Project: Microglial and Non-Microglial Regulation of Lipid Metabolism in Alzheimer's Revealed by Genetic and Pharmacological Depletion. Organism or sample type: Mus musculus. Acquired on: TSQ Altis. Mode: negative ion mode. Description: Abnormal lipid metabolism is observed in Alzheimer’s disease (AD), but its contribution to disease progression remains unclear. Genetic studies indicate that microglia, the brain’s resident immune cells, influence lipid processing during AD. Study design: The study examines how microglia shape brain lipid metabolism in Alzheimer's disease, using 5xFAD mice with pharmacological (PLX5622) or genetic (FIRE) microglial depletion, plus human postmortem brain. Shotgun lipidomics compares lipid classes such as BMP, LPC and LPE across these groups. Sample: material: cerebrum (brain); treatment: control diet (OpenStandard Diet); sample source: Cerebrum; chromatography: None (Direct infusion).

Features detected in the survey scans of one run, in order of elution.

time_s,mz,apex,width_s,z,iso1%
38,657.4,3.1e4,13,-,-
38,983.0,2.6e4,22,-,-
38,554.6,2.5e4,5,-,-
38,828.2,2.4e4,4,-,-
38,541.5,2.3e4,17,-,-
38,670.4,2.1e4,18,-,-
38,695.9,1.9e4,10,-,-
39,517.3,4.7e4,8,-,-
39,800.6,4.1e4,29,-,-
39,590.4,3.4e4,24,-,-
39,968.5,3.2e4,29,-,-
39,652.3,2.7e4,31,-,-
39,947.3,2.6e4,6,-,-
39,974.3,2.4e4,12,-,-
39,582.4,2.0e4,13,-,-
40,832.6,5.1e4,25,-,-
40,799.6,4.8e4,28,-,-
40,619.3,4.4e4,10,-,-
40,975.2,3.6e4,8,-,-
40,911.5,3.6e4,16,-,-
40,965.9,2.7e4,16,-,-
40,977.8,2.5e4,11,-,-
40,543.4,2.5e4,31,-,-
40,994.1,2.5e4,6,-,-
40,955.7,2.3e4,20,-,-
40,900.0,2.2e4,4,-,-
40,572.3,2.0e4,31,-,-
40,596.1,1.5e4,23,-,-
40,532.1,1.3e4,8,-,-
41,785.5,5.6e4,8,-,-
41,849.6,5.1e4,29,-,-
41,667.4,3.6e4,5,1,68
41,814.7,3.4e4,27,-,-
41,573.3,2.9e4,10,-,-
41,903.4,2.9e4,15,1,73
41,917.9,2.8e4,7,-,-
41,616.3,2.8e4,9,-,-
41,577.3,2.6e4,11,-,-
41,957.4,2.4e4,9,-,-
41,961.7,2.2e4,18,-,-
41,632.7,1.7e4,5,-,-
42,953.1,3.0e4,9,-,-
42,871.8,2.9e4,14,-,-
42,932.5,2.6e4,9,-,-
42,996.1,2.6e4,13,-,-
42,514.3,2.5e4,13,-,-
42,943.5,2.4e4,18,-,-
42,623.6,2.2e4,15,-,-
43,788.6,8.1e4,24,-,-
43,861.6,5.0e4,13,-,-
43,771.8,3.4e4,13,-,-
43,860.9,2.9e4,5,-,-
43,713.9,2.8e4,10,-,-
43,988.7,2.8e4,18,-,-
43,976.9,2.7e4,7,-,-
43,961.3,2.5e4,12,-,-
43,964.1,2.2e4,10,-,-
44,756.8,4.1e4,7,-,-
44,871.1,3.6e4,5,-,-
44,670.8,2.6e4,8,-,-
44,622.9,1.9e4,5,-,-
45,586.4,3.7e4,15,-,-
45,982.1,3.0e4,5,-,-
45,518.3,2.6e4,9,-,-
45,570.6,2.2e4,13,-,-
45,652.9,1.9e4,3,-,-
46,847.6,3.5e4,18,-,-
46,927.6,3.4e4,16,-,-
46,624.5,3.0e4,7,-,-
46,990.3,2.8e4,23,-,-
46,981.1,2.4e4,12,-,-
46,584.5,2.1e4,8,-,-
46,633.6,1.5e4,6,-,-
47,754.3,5.5e4,6,-,-
47,909.0,4.0e4,10,-,-
47,648.3,3.3e4,6,-,-
47,925.0,2.9e4,17,-,-
47,898.3,2.7e4,15,-,-
47,962.3,2.5e4,13,-,-
47,936.7,2.0e4,37,-,-
47,932.0,1.9e4,7,-,-
48,692.3,2.9e4,9,-,-
48,959.7,2.7e4,22,-,-
48,818.8,2.3e4,6,-,-
48,666.1,1.6e4,9,-,-
49,881.4,3.3e4,36,-,-
49,816.3,3.3e4,5,-,-
49,629.5,3.2e4,9,-,-
49,977.5,2.9e4,6,-,-
49,997.1,2.8e4,9,-,-
49,926.7,2.4e4,11,-,-
49,682.9,2.0e4,10,-,-
49,557.6,1.9e4,14,-,-
49,511.9,1.5e4,6,-,-
50,789.9,4.9e4,5,-,-
50,922.9,2.8e4,10,-,-
50,974.7,2.6e4,9,-,-
50,526.3,2.5e4,24,-,-
50,573.8,2.2e4,7,-,-
51,897.1,3.5e4,10,-,-
51,771.8,3.0e4,6,-,-
51,980.7,2.4e4,6,-,-
51,709.9,2.2e4,10,-,-
51,603.0,2.0e4,11,-,-
52,511.3,4.1e4,9,-,-
52,551.1,3.9e4,9,-,-
52,829.4,3.3e4,13,-,-
52,655.3,2.9e4,5,-,-
52,972.2,2.8e4,9,1,65
52,859.3,2.6e4,12,-,-
52,659.7,2.3e4,8,-,-
52,991.9,2.3e4,8,-,-
52,674.4,2.2e4,9,-,-
52,620.9,1.8e4,11,-,-
53,947.5,3.5e4,11,-,-
53,903.6,3.2e4,17,-,-
53,944.6,3.1e4,20,-,-
53,939.1,2.9e4,8,-,-
53,601.1,2.8e4,10,-,-
54,502.3,2.6e4,9,-,-
54,522.3,2.5e4,14,-,-
54,934.5,2.4e4,25,-,-
55,992.8,3.0e4,5,-,-
55,938.0,2.5e4,5,-,-
56,868.5,3.3e4,9,-,-
56,696.2,2.2e4,7,-,-
